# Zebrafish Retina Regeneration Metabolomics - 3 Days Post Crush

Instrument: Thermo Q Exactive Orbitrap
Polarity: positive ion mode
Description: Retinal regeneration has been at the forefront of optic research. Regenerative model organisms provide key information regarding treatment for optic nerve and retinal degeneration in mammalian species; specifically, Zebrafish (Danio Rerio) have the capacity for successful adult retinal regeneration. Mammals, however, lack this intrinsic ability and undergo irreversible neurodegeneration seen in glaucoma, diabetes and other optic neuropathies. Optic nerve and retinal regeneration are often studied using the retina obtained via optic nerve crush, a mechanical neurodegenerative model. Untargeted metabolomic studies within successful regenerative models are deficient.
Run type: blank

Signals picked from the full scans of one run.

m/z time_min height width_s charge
114.092 0.08 9.1e6 6 -
122.097 0.10 4.5e7 4 -
122.097 0.13 4.7e7 5 -
114.092 0.13 9.3e6 4 -
163.133 0.17 5.2e5 5 -
114.092 0.22 9.3e6 9 -
163.133 0.22 5.2e5 16 -
122.097 0.24 4.7e7 8 -
108.081 0.24 4.8e6 6 -
130.159 0.25 4.7e6 7 -
114.092 0.27 9.2e6 3 -
137.107 0.29 1.9e5 17 -
114.092 0.32 9.2e6 5 -
122.097 0.34 4.7e7 16 -
135.102 0.36 3.9e6 4 -
217.107 0.39 5.8e6 20 -
130.159 0.39 4.6e6 9 -
123.100 0.39 4.0e6 15 -
114.092 0.41 9.1e6 9 -
122.111 0.48 7.8e4 29 -
114.092 0.52 9.4e6 6 -
122.097 0.55 4.5e7 6 -
122.097 0.59 4.7e7 4 -
137.107 0.60 2.1e5 9 -
108.081 0.62 4.9e6 30 -
114.092 0.64 9.2e6 13 -
536.165 0.64 2.4e5 8 1
610.184 0.64 1.5e5 4 1
628.194 0.64 1.1e5 4 -
776.232 0.64 9.2e4 4 -
684.202 0.64 7.0e4 5 -
371.101 0.66 2.7e5 6 -
223.064 0.66 2.4e5 12 -
445.120 0.66 7.2e4 6 -
122.097 0.67 4.7e7 8 -
166.086 0.67 2.3e5 7 -
217.107 0.69 6.2e6 7 -
191.164 0.69 2.1e5 7 -
192.138 0.69 8.2e4 14 -
299.061 0.69 6.5e4 13 -
183.079 0.71 6.8e4 8 -
163.133 0.73 5.7e6 6 1
149.117 0.73 4.9e6 3 1
107.071 0.73 1.0e6 10 -
185.115 0.73 3.1e5 6 -
109.102 0.73 2.4e5 12 -
180.159 0.73 1.9e5 4 -
101.097 0.73 1.2e5 9 -
122.097 0.74 4.7e7 12 1
73.065 0.74 2.6e6 8 1
131.107 0.74 9.4e5 6 -
171.099 0.74 6.5e5 5 -
166.144 0.74 3.1e5 5 -
135.102 0.78 1.4e7 10 1
217.107 0.78 5.9e6 14 -
117.091 0.78 1.6e6 12 1
152.128 0.78 3.9e5 12 -
135.102 0.80 1.0e7 4 1
226.180 0.81 1.4e5 6 -
244.191 0.81 9.5e4 6 -
122.097 0.87 4.5e7 6 -
157.084 0.87 1.1e6 13 1
185.117 0.87 7.3e4 29 -
137.107 0.88 2.0e5 20 -
225.110 0.88 6.4e4 18 -
114.092 0.90 1.1e7 4 -
257.099 0.92 1.1e5 4 -
122.097 0.94 4.6e7 6 -
114.092 0.94 1.1e7 12 -
170.117 0.97 1.3e5 5 -
122.111 0.97 7.7e4 9 -
182.154 0.99 6.4e4 4 -
130.159 1.00 6.5e6 30 -
135.102 1.00 4.1e6 6 -
122.097 1.02 5.4e7 6 1
217.107 1.02 6.1e6 8 -
136.112 1.04 4.5e6 15 -
123.055 1.04 7.2e5 5 -
122.097 1.06 5.4e7 8 -
108.081 1.06 5.3e6 20 -
114.092 1.09 9.4e6 13 -
195.123 1.09 2.9e6 5 1
212.149 1.09 9.5e4 5 -
151.096 1.11 1.7e6 10 1
173.078 1.11 3.3e5 8 -
168.123 1.11 2.0e5 8 -
122.097 1.13 4.9e7 14 1
135.102 1.13 3.9e6 5 -
239.149 1.14 2.2e6 6 1
256.175 1.14 4.4e5 6 -
122.097 1.16 4.8e7 4 1
300.201 1.21 7.1e5 7 1
283.175 1.21 5.1e5 6 1
163.133 1.23 5.4e5 5 -
135.102 1.25 3.8e6 6 -
344.228 1.28 2.4e5 7 -
137.107 1.30 2.2e5 23 -
217.107 1.35 5.7e6 13 -
114.092 1.37 9.3e6 9 -
388.254 1.37 6.5e4 12 -
135.102 1.41 4.0e6 7 -
163.133 1.41 5.0e5 12 -
122.097 1.44 4.6e7 13 -
114.092 1.46 9.1e6 9 -
185.117 1.46 6.6e4 19 -
108.081 1.48 4.7e6 5 -
130.159 1.49 4.8e6 15 -
114.092 1.55 9.2e6 8 -
137.107 1.55 1.9e5 9 -
122.097 1.56 4.6e7 4 1
163.133 1.56 5.2e5 10 -
217.107 1.58 6.0e6 23 -
122.097 1.60 4.6e7 9 1
108.081 1.62 5.2e6 31 -
114.092 1.63 9.2e6 6 -
122.097 1.65 4.7e7 8 -
135.102 1.65 4.1e6 20 -
163.133 1.65 4.9e5 10 -
123.100 1.72 4.0e6 16 -
185.117 1.74 7.5e4 4 -
114.092 1.77 9.4e6 9 -
122.097 1.79 4.6e7 3 -
137.107 1.79 2.0e5 18 -
122.097 1.84 4.6e7 6 -
163.133 1.86 5.3e5 12 -
151.123 1.86 1.4e5 185 -
114.092 1.88 9.3e6 5 -
122.097 1.91 4.8e7 13 1
217.107 1.93 6.5e6 25 -
287.150 1.95 6.4e4 8 -
122.097 1.96 4.7e7 3 -
135.102 1.98 4.3e6 8 -
282.191 2.02 7.8e4 7 -
130.159 2.03 6.4e6 4 -
108.081 2.03 4.8e6 4 -
130.159 2.07 6.6e6 32 -
163.133 2.09 5.2e5 14 -
114.092 2.10 9.2e6 10 -
217.104 2.10 8.9e4 12 -
122.082 2.10 6.9e4 7 -
122.097 2.14 4.5e7 3 -
122.097 2.16 4.6e7 10 -
135.102 2.23 4.2e6 16 -
122.097 2.24 4.7e7 5 1
114.092 2.38 9.2e6 10 -
123.100 2.38 4.0e6 7 -
122.099 2.38 3.0e5 12 -
136.112 2.40 3.8e6 8 -
217.107 2.47 5.9e6 8 -
137.107 2.47 1.9e5 19 -
163.133 2.49 5.4e5 13 -
136.112 2.52 4.1e6 7 -
130.159 2.54 5.6e6 10 -
122.097 2.58 4.6e7 4 1
114.092 2.58 8.8e6 4 -
135.102 2.58 4.0e6 5 -
123.100 2.63 4.3e6 3 -
136.062 2.63 1.2e5 32 -
114.092 2.66 9.1e6 15 -
136.112 2.66 4.3e6 8 -
382.440 2.68 1.1e5 61 -
122.097 2.71 5.7e7 10 -
130.159 2.71 7.4e6 7 -
185.117 2.71 7.4e4 137 -
361.365 2.71 6.5e4 65 -
332.331 2.73 2.2e5 61 1
122.097 2.77 5.8e7 4 -
163.133 2.77 5.1e5 47 -
360.362 2.77 2.3e5 50 -
242.284 2.77 1.8e5 88 -
136.112 2.78 4.7e6 6 -
179.162 2.80 1.4e5 50 -
114.092 2.82 8.6e6 5 -
217.107 2.85 6.0e6 37 -
108.081 2.85 5.2e6 34 -
123.100 2.87 5.1e6 12 -
137.107 2.87 1.7e5 9 -
126.128 2.87 6.7e4 7 -
130.159 2.89 1.0e7 20 -
268.104 2.89 7.4e4 12 -
136.112 2.92 5.3e6 10 -
131.962 2.92 8.8e4 48 -
198.222 2.92 7.5e4 36 -
122.097 2.94 6.4e7 16 -
144.982 2.94 3.9e6 99 -
137.107 2.94 1.5e5 27 -
108.081 2.96 4.8e6 6 -
150.128 2.96 4.3e6 173 -
186.009 2.96 9.7e4 32 -
122.110 2.98 7.3e4 31 -
131.162 2.99 9.0e5 42 1
136.112 3.01 5.8e6 20 -
137.046 3.01 4.9e5 9 1
159.028 3.01 9.4e4 8 -
130.162 3.01 6.7e4 10 -
122.097 3.03 6.5e7 7 1
84.081 3.03 5.8e6 20 -
108.081 3.03 4.4e6 4 -
130.159 3.05 1.0e7 24 -
288.289 3.05 4.0e5 79 1
